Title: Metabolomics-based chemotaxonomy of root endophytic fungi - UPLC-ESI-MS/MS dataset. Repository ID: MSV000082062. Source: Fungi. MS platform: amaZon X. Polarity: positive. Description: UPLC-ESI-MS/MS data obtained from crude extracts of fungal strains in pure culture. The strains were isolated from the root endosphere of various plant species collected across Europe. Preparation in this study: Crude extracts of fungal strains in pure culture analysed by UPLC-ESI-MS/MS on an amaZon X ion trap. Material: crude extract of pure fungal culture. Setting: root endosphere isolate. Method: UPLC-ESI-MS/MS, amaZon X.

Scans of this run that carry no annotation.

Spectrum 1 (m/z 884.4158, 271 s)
414.135 2
415.305 1
432.116 2
720.334 1
722.357 2
723.377 1
738.437 2
740.136 1
740.403 4
837.407 1
842.241 1
857.397 1
864.439 5
865.587 1
866.444 100
866.712 6
867.442 45
867.654 6
868.470 14
882.482 29
882.752 1

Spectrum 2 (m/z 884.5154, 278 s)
368.156 14
396.134 96
397.079 22
412.107 89
413.149 37
414.077 30
430.104 27
432.197 7
560.361 8
592.992 9
686.256 9
704.334 41
705.354 16
705.544 7
720.329 24
721.360 14
722.317 12
738.338 48
738.508 8
739.388 27
740.416 30
741.403 13
839.463 14
865.260 10
866.471 100
867.437 75
868.432 12
882.410 22

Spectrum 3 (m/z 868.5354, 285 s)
378.123 29
379.115 19
394.109 7
414.022 28
415.188 30
433.928 6
523.929 8
564.209 6
599.087 7
620.225 6
643.928 10
652.147 6
693.241 6
704.619 6
705.522 7
722.331 60
722.612 17
723.339 50
723.507 14
724.247 9
724.462 5
796.057 7
849.240 18
850.453 40
850.579 7
851.523 18
866.448 100
866.668 13

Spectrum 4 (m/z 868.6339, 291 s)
279.866 6
378.158 6
380.097 7
393.804 5
394.977 6
396.173 5
398.152 13
412.044 7
414.097 7
414.277 5
416.237 5
479.897 5
494.987 5
497.089 6
715.959 5
721.421 7
722.385 18
723.195 5
723.464 7
724.436 11
849.590 8
850.434 100
850.618 25
851.404 49
851.578 16
852.373 12
852.540 7
866.514 63

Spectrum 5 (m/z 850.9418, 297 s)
240.022 5
364.118 54
364.241 8
365.133 29
366.174 6
378.046 10
378.774 7
379.128 36
380.135 34
381.181 8
396.184 33
397.152 10
398.128 7
399.118 6
628.055 7
644.172 5
704.398 100
705.370 78
706.373 46
707.326 12
746.022 5
777.467 5
786.179 10
813.741 5
831.214 7
832.122 5
832.451 5
849.426 9

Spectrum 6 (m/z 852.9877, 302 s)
366.167 2
367.178 1
380.115 5
398.184 29
399.175 18
400.172 3
560.370 2
561.314 2
706.451 100
706.735 7
707.403 73
707.617 6
708.424 19
708.654 2
709.446 2

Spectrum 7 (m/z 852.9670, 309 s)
380.271 4
381.226 2
398.188 25
399.159 14
400.176 3
560.227 4
561.419 1
706.442 100
707.386 84
707.702 3
708.398 23
709.406 4
850.418 1
850.639 2

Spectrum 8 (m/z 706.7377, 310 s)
366.157 2
366.394 1
378.058 1
380.142 8
381.191 4
391.991 1
398.162 57
399.167 14
400.148 1
421.921 2
436.847 1
488.005 1
544.399 1
546.254 1
560.260 100
560.550 4
561.248 26
561.381 6
562.304 10

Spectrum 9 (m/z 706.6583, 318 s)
213.022 10
367.147 3
380.125 12
381.147 5
394.930 6
398.104 41
398.251 9
399.025 6
399.251 9
426.960 3
438.928 3
454.959 3
490.117 6
507.053 6
545.084 6
560.322 100
561.258 30
562.230 10
563.272 10
572.054 3
574.307 4
629.460 4
645.991 8
676.209 3
688.318 8
689.351 8
689.866 6
690.296 8

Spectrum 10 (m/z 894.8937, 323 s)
380.110 29
398.122 100
399.077 26
426.168 15
427.130 14
495.122 31
527.178 12
706.371 85
706.614 18
707.422 79
708.395 24
735.408 23
736.389 16
748.349 56
748.562 11
749.431 77
750.470 38
751.493 10
759.182 10
834.455 94
834.654 13
835.490 95
836.423 16
851.476 13
874.604 9
875.393 20
877.474 11
878.533 28

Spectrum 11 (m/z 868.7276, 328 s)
379.182 3
380.179 5
392.116 4
411.991 6
414.148 7
424.089 3
511.116 5
515.432 4
529.175 6
690.324 3
706.476 8
720.379 4
722.248 14
723.390 15
759.303 5
808.443 4
822.123 4
823.403 4
836.449 64
837.463 32
838.446 14
849.153 7
849.313 4
850.447 100
850.623 14
851.441 68
852.455 15
866.523 41

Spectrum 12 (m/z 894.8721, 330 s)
279.835 13
377.067 12
398.129 24
399.183 18
421.053 13
441.114 18
494.980 15
513.080 16
515.055 28
528.913 15
688.449 12
706.411 25
707.436 23
734.383 100
735.387 77
736.359 19
748.406 69
749.349 57
750.546 21
805.459 12
831.180 12
834.475 93
835.354 29
836.623 12
874.179 24
875.366 20
876.394 19
878.413 16

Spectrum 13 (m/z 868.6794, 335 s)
314.710 16
343.897 15
368.929 19
376.961 14
412.069 17
414.928 23
469.035 13
485.054 12
587.803 14
613.153 21
626.273 19
652.147 15
690.334 14
720.120 20
724.320 19
741.178 13
757.084 18
792.741 30
830.241 22
832.201 32
837.272 20
839.117 16
849.456 27
850.369 100
851.260 29
851.604 45
852.304 20
853.147 17

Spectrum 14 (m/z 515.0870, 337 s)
371.053 5
380.959 11
384.991 10
387.022 100
387.870 8
388.030 3
389.081 14
403.029 30
403.991 17
405.061 4
422.961 3
436.991 5
447.020 11
449.103 3
454.954 5
457.063 23
465.033 7
466.127 14
469.054 8
470.116 8
477.022 8
482.053 3
483.115 4
485.126 13
486.085 4
486.275 10
495.044 38
497.085 6

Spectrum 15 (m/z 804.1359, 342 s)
416.990 1
442.006 10
442.911 3
536.085 2
537.004 1
552.212 8
553.198 3
554.068 100
554.995 26

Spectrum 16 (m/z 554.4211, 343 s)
229.778 1
277.947 1
279.184 2
287.894 1
305.877 7
306.912 2
323.899 4
326.263 3
326.929 2
328.889 1
339.180 1
344.993 1
416.916 29
417.972 5
427.950 5
440.955 2
441.455 2
441.930 100
442.953 21
443.958 3
464.056 1
493.035 2
510.003 6
511.062 2
535.053 3
536.037 28
537.095 14
538.001 2

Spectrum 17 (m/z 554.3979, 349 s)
305.847 23
305.958 5
306.991 12
323.710 6
324.059 5
351.055 5
352.718 5
415.937 6
416.899 22
417.112 7
417.855 8
427.839 5
440.948 8
441.340 5
442.000 100
442.504 8
442.913 19
443.081 12
443.848 4
454.116 4
459.430 8
482.804 5
510.095 6
512.042 6
535.210 4
536.023 36
537.055 47
538.129 13

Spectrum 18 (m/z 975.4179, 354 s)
481.113 4
482.136 1
483.143 2
485.065 1
495.057 2
496.005 1
497.132 38
498.157 14
499.123 100
500.117 25
501.216 2
513.065 5
513.966 2
515.140 4
516.138 1
554.034 1
955.519 2

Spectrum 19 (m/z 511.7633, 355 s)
219.025 2
264.959 1
265.834 1
298.959 2
368.842 1
384.931 15
385.709 2
387.003 100
388.015 2
403.007 41
403.986 9
404.972 4
420.995 1
436.928 1
453.047 2
455.043 2
462.178 1
463.088 3
474.990 1
481.091 2
482.032 1
493.016 3
495.059 3

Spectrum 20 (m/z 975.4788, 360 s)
433.075 2
481.098 9
482.084 4
482.249 1
483.147 5
484.090 2
485.042 3
495.031 3
496.025 3
497.119 42
498.138 16
499.132 100
500.100 15
500.270 3
501.030 4
511.092 2
513.060 19
513.245 2
514.097 10
515.148 12
516.054 3
517.105 3
892.461 1
925.405 2
955.452 4
956.451 3
957.441 3
958.417 2

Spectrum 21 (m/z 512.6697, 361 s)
266.991 3
297.869 4
368.960 2
384.976 4
386.984 100
388.012 32
402.999 54
403.907 13
404.997 7
410.953 15
423.057 20
424.061 5
428.991 2
434.940 4
453.036 5
455.008 4
455.993 2
456.206 4
465.035 22
466.007 7
481.157 4
482.204 2
483.120 16
484.063 4
493.146 16
493.916 3
495.081 20
496.155 6

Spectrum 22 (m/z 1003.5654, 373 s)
387.054 4
495.029 2
498.145 2
510.048 2
511.160 23
512.074 11
513.104 100
514.095 19
515.158 7
526.999 4
528.062 3
529.062 5
545.114 4
662.239 2
876.268 2
923.398 2
948.397 3
965.503 3
966.423 6
967.467 3
968.290 3
968.470 2
982.952 2
983.469 12
983.964 3
984.423 14
985.464 13
986.496 4

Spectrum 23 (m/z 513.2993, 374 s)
285.053 2
303.053 3
329.004 2
385.039 5
386.993 100
387.908 28
388.157 4
389.011 15
389.313 2
393.147 2
403.001 13
403.994 2
404.964 2
407.178 2
423.053 6
449.053 4
452.022 4
465.155 12
477.022 4
481.045 7
482.868 6
483.035 2
484.109 7
493.091 15
494.073 11
495.136 6
495.994 6
497.072 4

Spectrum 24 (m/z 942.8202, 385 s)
409.124 6
464.037 7
467.152 25
468.121 9
479.117 6
480.102 12
481.113 49
482.156 33
483.146 68
484.144 11
495.103 22
496.123 8
497.127 100
498.088 24
499.121 19
848.529 19
849.497 15
867.468 7
876.533 7
904.536 6
906.568 52
907.555 23
908.546 8
921.471 6
922.541 20
923.524 11
924.514 40
925.543 24

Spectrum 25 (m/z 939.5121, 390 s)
463.000 10
467.098 46
468.178 7
477.100 8
479.123 75
480.130 25
481.111 100
482.090 23
483.116 66
484.110 19
485.069 9
493.128 24
494.079 11
495.106 54
496.101 17
497.099 96
498.080 22
499.125 33
892.343 8
901.537 8
902.467 9
903.367 10
904.468 13
919.431 27
920.431 16
921.459 27
922.268 8
922.496 10

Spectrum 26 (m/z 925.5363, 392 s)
453.023 7
466.051 8
467.076 89
468.182 33
469.149 11
471.172 14
479.124 33
480.077 25
481.091 100
482.107 27
483.042 14
484.152 14
495.867 8
497.083 14
828.424 13
832.353 10
834.463 8
876.449 9
876.837 9
888.551 13
891.449 8
905.657 12
906.351 19
906.658 8
907.283 18
907.493 18
908.167 15
908.470 11

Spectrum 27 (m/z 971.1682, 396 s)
387.033 9
478.030 3
479.102 10
481.080 10
483.132 6
493.084 13
494.094 8
495.119 84
496.119 25
497.108 100
498.120 14
499.160 13
509.044 5
511.121 15
512.103 7
513.091 34
514.146 6
515.144 4
894.496 3
933.456 5
934.445 4
935.327 3
951.427 8
952.265 3
952.479 4
953.280 4
953.568 3
954.385 3

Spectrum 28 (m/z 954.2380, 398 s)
465.060 3
475.067 8
476.102 6
477.105 8
479.109 38
480.071 9
480.207 3
481.119 31
482.082 12
483.146 10
484.126 3
491.986 3
493.087 77
494.087 39
495.120 100
496.126 26
497.104 56
498.089 7
499.095 4
512.115 3
513.079 8
514.056 3
876.304 3
878.436 3
916.446 3
934.404 6
935.483 6
936.431 12

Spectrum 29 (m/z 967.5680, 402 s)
387.058 6
388.035 1
477.142 1
479.087 6
480.120 1
481.096 4
493.135 4
494.284 1
495.114 100
495.333 11
496.069 20
497.088 4
507.041 2
509.089 4
510.080 1
511.141 3
525.099 1
947.326 1
948.426 2
949.445 2

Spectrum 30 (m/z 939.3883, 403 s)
391.083 1
463.171 2
465.093 2
466.122 1
467.014 2
477.995 2
479.056 50
480.085 15
481.109 100
482.081 18
482.219 3
483.116 1
484.155 1
495.085 18
496.075 6
497.112 8
498.046 3
499.055 3
864.430 1
889.444 1
902.468 1
903.395 2
904.490 1
919.403 4
920.337 3
921.341 2
922.331 1
